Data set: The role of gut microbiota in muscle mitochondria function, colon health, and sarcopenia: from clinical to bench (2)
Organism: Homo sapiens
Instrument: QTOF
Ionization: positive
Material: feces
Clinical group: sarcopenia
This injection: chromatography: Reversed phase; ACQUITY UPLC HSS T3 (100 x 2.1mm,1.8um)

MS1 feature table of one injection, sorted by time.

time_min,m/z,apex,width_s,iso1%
0.12,158.964,3.6e2,3,-
0.20,959.959,3.2e2,16,-
0.32,130.159,3.6e2,29,-
0.33,158.964,3.0e2,12,-
0.45,694.138,2.8e2,3,-
0.45,925.013,2.5e2,7,-
0.47,959.960,3.0e2,15,-
0.63,158.963,3.1e2,14,-
0.68,365.859,7.6e2,2,-
0.68,280.949,7.4e2,4,-
0.68,319.894,7.3e2,2,-
0.69,237.891,1.3e3,2,-
0.69,220.941,6.1e2,2,-
0.69,578.902,5.1e2,2,-
0.69,310.846,3.7e2,5,-
0.70,629.800,1.0e3,2,-
0.70,692.851,9.0e2,2,-
0.70,596.874,6.7e2,2,-
0.70,613.825,6.0e2,2,-
0.70,498.898,5.8e2,2,-
0.70,418.978,5.7e2,2,-
0.70,726.796,4.6e2,2,-
0.70,670.858,4.5e2,2,-
0.70,321.001,3.8e2,2,-
0.71,432.869,1.2e3,3,-
0.71,708.824,1.1e3,2,-
0.71,724.800,6.5e2,2,-
0.71,336.891,5.6e2,2,-
0.71,710.823,5.4e2,2,-
0.71,630.819,5.3e2,2,-
0.71,806.801,5.2e2,2,-
0.71,532.843,4.7e2,2,-
0.73,474.905,1.1e3,4,-
0.73,476.903,4.8e2,3,-
0.73,279.953,4.7e2,4,-
0.73,574.879,4.1e2,2,-
0.73,299.910,4.9e2,3,-
0.74,308.849,6.1e2,3,-
0.74,195.977,2.6e2,3,-
0.75,60.082,8.2e2,2,-
